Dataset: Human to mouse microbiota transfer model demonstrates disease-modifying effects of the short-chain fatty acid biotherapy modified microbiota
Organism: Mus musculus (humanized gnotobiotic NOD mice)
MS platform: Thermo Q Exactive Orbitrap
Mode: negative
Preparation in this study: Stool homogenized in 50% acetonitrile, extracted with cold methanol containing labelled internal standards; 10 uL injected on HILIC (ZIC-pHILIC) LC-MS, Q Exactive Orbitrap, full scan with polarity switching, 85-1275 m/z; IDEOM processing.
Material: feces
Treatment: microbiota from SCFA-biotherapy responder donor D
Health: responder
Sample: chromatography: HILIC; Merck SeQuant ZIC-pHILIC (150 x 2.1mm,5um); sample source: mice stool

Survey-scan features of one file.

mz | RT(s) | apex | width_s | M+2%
279.1914 | 220 | 7.6e6 | 56 | -
311.2226 | 220 | 7.5e6 | 31 | -
469.2563 | 221 | 9.3e6 | 29 | -
247.1346 | 221 | 3.2e6 | 18 | -
468.2809 | 221 | 3.2e6 | 7 | -
501.1724 | 222 | 8.5e6 | 19 | -
486.2236 | 222 | 5.9e6 | 14 | -
380.1525 | 222 | 5.9e6 | 14 | -
493.3319 | 222 | 5.7e6 | 8 | -
564.5059 | 222 | 4.6e6 | 10 | -
313.2383 | 223 | 2.4e7 | 23 | -
279.2072 | 223 | 1.1e7 | 28 | -
482.3020 | 223 | 3.2e6 | 46 | -
353.2695 | 224 | 5.7e6 | 78 | -
289.6297 | 224 | 5.2e6 | 22 | -
524.2991 | 225 | 5.8e6 | 47 | -
322.2750 | 225 | 3.3e6 | 70 | -
323.1245 | 226 | 1.5e7 | 25 | -
569.3133 | 226 | 6.0e6 | 27 | -
320.2280 | 226 | 5.8e6 | 16 | -
332.2674 | 226 | 4.5e6 | 23 | -
496.2692 | 226 | 4.2e6 | 26 | -
315.2539 | 227 | 2.4e7 | 26 | -
255.1329 | 227 | 4.8e6 | 21 | -
281.2997 | 227 | 4.5e6 | 6 | -
281.2069 | 227 | 4.3e6 | 34 | -
451.3790 | 227 | 3.3e6 | 9 | -
553.3187 | 228 | 5.0e6 | 22 | -
281.1977 | 229 | 5.6e6 | 14 | -
531.2986 | 229 | 4.0e6 | 25 | -
394.1322 | 230 | 4.6e6 | 11 | -
477.3050 | 230 | 4.3e6 | 18 | -
350.1943 | 230 | 3.6e6 | 13 | -
316.2572 | 230 | 6.2e6 | 11 | -
482.2531 | 230 | 5.4e6 | 33 | -
462.2982 | 230 | 3.9e6 | 30 | -
486.3298 | 231 | 3.8e6 | 19 | -
226.1120 | 231 | 3.7e6 | 22 | -
211.1338 | 232 | 4.5e6 | 33 | -
478.2929 | 233 | 8.5e6 | 40 | -
157.1232 | 234 | 1.2e7 | 15 | -
281.1307 | 234 | 7.1e6 | 35 | -
279.2919 | 234 | 6.4e6 | 11 | -
500.2767 | 234 | 3.9e6 | 18 | -
349.6924 | 235 | 6.7e6 | 21 | -
330.1340 | 235 | 5.1e6 | 9 | -
279.1744 | 236 | 3.3e6 | 13 | -
476.2772 | 237 | 8.8e6 | 51 | -
433.3319 | 237 | 3.8e6 | 53 | -
412.1795 | 238 | 7.1e6 | 43 | -
327.2516 | 238 | 3.1e6 | 25 | -
281.6319 | 239 | 3.4e6 | 19 | -
322.2437 | 239 | 3.3e6 | 20 | -
582.3410 | 240 | 3.3e6 | 40 | -
485.3268 | 240 | 8.7e6 | 59 | -
556.3259 | 240 | 6.1e6 | 52 | -
395.1642 | 240 | 4.7e6 | 27 | -
580.3252 | 240 | 4.2e6 | 40 | -
359.1893 | 241 | 5.7e6 | 21 | -
199.1339 | 241 | 4.0e6 | 51 | -
179.0911 | 242 | 7.4e6 | 28 | -
581.2774 | 242 | 4.0e6 | 15 | -
155.1076 | 244 | 5.4e6 | 30 | -
287.2228 | 245 | 4.2e6 | 23 | -
279.2584 | 246 | 5.9e6 | 18 | -
331.2481 | 246 | 5.3e6 | 23 | -
281.2743 | 246 | 4.0e6 | 6 | -
452.2779 | 248 | 4.5e7 | 47 | -
282.6398 | 248 | 1.8e7 | 43 | -
290.6374 | 248 | 1.6e7 | 47 | -
326.3064 | 249 | 6.0e6 | 43 | -
565.2831 | 249 | 8.0e6 | 48 | -
279.1823 | 249 | 5.6e6 | 29 | -
187.0886 | 250 | 5.2e6 | 38 | -
282.1383 | 251 | 4.4e7 | 47 | -
403.2695 | 251 | 7.0e6 | 34 | -
339.1559 | 252 | 3.5e7 | 46 | -
439.2662 | 255 | 1.7e7 | 40 | -
290.1358 | 257 | 3.9e7 | 51 | -
436.2823 | 258 | 5.9e6 | 51 | -
393.2277 | 258 | 3.8e6 | 22 | -
438.2621 | 258 | 6.8e7 | 41 | -
244.6240 | 258 | 3.7e6 | 30 | -
471.3472 | 260 | 4.3e6 | 32 | -
436.2466 | 260 | 3.2e6 | 8 | -
424.2466 | 261 | 1.5e7 | 32 | -
488.3458 | 261 | 1.2e7 | 48 | -
649.3447 | 261 | 6.8e6 | 31 | -
493.3307 | 263 | 3.4e6 | 18 | -
316.6329 | 263 | 3.3e6 | 33 | -
313.1084 | 264 | 3.1e6 | 38 | -
425.2506 | 267 | 4.5e6 | 30 | -
591.3169 | 267 | 4.1e6 | 24 | -
295.1558 | 268 | 1.2e7 | 26 | -
294.1479 | 268 | 4.9e6 | 15 | -
279.2833 | 268 | 3.8e6 | 10 | -
440.2680 | 268 | 3.1e6 | 37 | -
281.1973 | 269 | 4.0e6 | 29 | -
375.1838 | 269 | 3.6e6 | 42 | -
279.2903 | 269 | 3.2e6 | 12 | -
457.3683 | 270 | 3.5e7 | 56 | -
489.3568 | 271 | 9.4e6 | 30 | -
241.0870 | 271 | 8.5e6 | 32 | -
589.3022 | 272 | 3.6e6 | 19 | -
473.3630 | 274 | 2.0e7 | 40 | -
295.6572 | 274 | 5.1e6 | 27 | -
251.0560 | 275 | 3.8e6 | 10 | -
487.3424 | 277 | 3.5e7 | 38 | -
514.2838 | 277 | 1.9e7 | 33 | -
410.2283 | 277 | 3.8e6 | 31 | -
503.3366 | 277 | 7.3e6 | 26 | -
474.3665 | 277 | 6.9e6 | 33 | -
391.2862 | 278 | 6.8e6 | 20 | -
340.1594 | 278 | 6.3e6 | 45 | -
405.2650 | 280 | 7.2e6 | 24 | -
373.1681 | 280 | 3.6e6 | 9 | -
522.2454 | 280 | 3.5e6 | 34 | -
343.2124 | 281 | 5.2e7 | 7 | -
249.1496 | 281 | 2.4e7 | 16 | -
409.2224 | 281 | 9.2e6 | 15 | -
427.2339 | 281 | 9.1e6 | 7 | -
329.2318 | 281 | 7.6e6 | 19 | -
288.6193 | 281 | 6.9e6 | 6 | -
499.3061 | 281 | 6.5e6 | 24 | -
411.2384 | 281 | 5.9e6 | 10 | -
327.2169 | 281 | 5.8e6 | 8 | -
317.6405 | 281 | 5.2e6 | 5 | -
383.2075 | 281 | 4.7e6 | 7 | -
273.1705 | 281 | 4.4e6 | 5 | -
387.2383 | 281 | 4.3e6 | 11 | -
491.2861 | 281 | 4.3e6 | 6 | -
458.2756 | 281 | 4.3e6 | 5 | -
425.2183 | 281 | 3.5e6 | 7 | -
367.2121 | 281 | 3.5e6 | 11 | -
164.1130 | 281 | 3.2e6 | 7 | -
283.1461 | 282 | 5.6e8 | 11 | -
567.2993 | 282 | 8.0e7 | 10 | 10
250.1576 | 282 | 4.3e7 | 8 | -
196.0939 | 282 | 2.6e7 | 6 | -
501.3218 | 282 | 2.1e7 | 21 | -
257.1474 | 282 | 1.8e7 | 6 | -
210.1261 | 282 | 1.7e7 | 6 | -
291.1441 | 282 | 1.7e7 | 11 | -
393.1949 | 282 | 1.6e7 | 5 | -
345.2285 | 282 | 1.6e7 | 7 | -
235.1175 | 282 | 1.3e7 | 7 | -
204.0913 | 282 | 9.3e6 | 8 | -
195.0855 | 282 | 9.3e6 | 5 | -
234.1096 | 282 | 8.8e6 | 7 | -
273.1346 | 282 | 6.9e6 | 5 | -
377.1967 | 282 | 6.1e6 | 10 | -
186.0808 | 282 | 5.2e6 | 5 | -
385.2231 | 282 | 4.9e6 | 8 | -
264.1387 | 282 | 4.8e6 | 9 | -
391.1797 | 282 | 4.8e6 | 7 | -
347.2438 | 282 | 4.4e6 | 5 | -
263.1302 | 282 | 4.2e6 | 19 | -
203.0835 | 282 | 3.8e6 | 6 | -
300.1404 | 282 | 3.8e6 | 9 | -
541.2591 | 282 | 3.7e6 | 7 | -
638.3112 | 282 | 3.7e6 | 5 | -
466.2921 | 282 | 3.5e6 | 6 | -
298.1327 | 282 | 3.2e6 | 14 | -
380.1750 | 282 | 3.1e6 | 12 | -
295.6091 | 283 | 1.7e7 | 7 | -
194.0781 | 283 | 7.7e6 | 6 | -
421.2591 | 283 | 7.3e6 | 6 | -
305.6263 | 283 | 7.2e6 | 14 | -
409.1906 | 283 | 6.2e6 | 8 | -
293.1329 | 283 | 4.1e6 | 6 | -
304.1167 | 283 | 3.2e6 | 5 | -
172.1110 | 284 | 5.4e6 | 7 | -
547.2769 | 284 | 3.5e6 | 6 | -
357.1667 | 288 | 4.2e6 | 27 | -
253.1082 | 289 | 3.9e7 | 10 | -
407.2800 | 290 | 1.1e8 | 8 | 5
305.1248 | 290 | 1.9e7 | 14 | -
255.1240 | 290 | 1.2e7 | 12 | -
239.1291 | 290 | 1.1e7 | 9 | -
248.0927 | 290 | 5.7e6 | 23 | -
237.1131 | 290 | 3.2e6 | 8 | -
272.0930 | 290 | 3.1e6 | 8 | -
343.2125 | 291 | 5.8e7 | 6 | -
295.6092 | 291 | 2.8e7 | 5 | -
171.1026 | 291 | 1.5e7 | 8 | -
242.1072 | 291 | 1.4e7 | 6 | -
637.3089 | 291 | 1.0e7 | 7 | -
377.1966 | 291 | 9.4e6 | 6 | -
530.2795 | 291 | 8.4e6 | 7 | -
238.1080 | 291 | 6.9e6 | 9 | -
273.1707 | 291 | 5.8e6 | 6 | -
317.1968 | 291 | 3.9e6 | 7 | -
214.1085 | 291 | 3.4e6 | 6 | -
347.2440 | 291 | 3.2e6 | 6 | -
296.6171 | 292 | 1.9e8 | 7 | -
258.1549 | 292 | 5.2e7 | 7 | -
243.1149 | 292 | 3.4e7 | 13 | -
297.6162 | 292 | 2.1e7 | 8 | -
540.2559 | 292 | 1.8e7 | 7 | 8
423.2750 | 292 | 1.1e7 | 8 | -
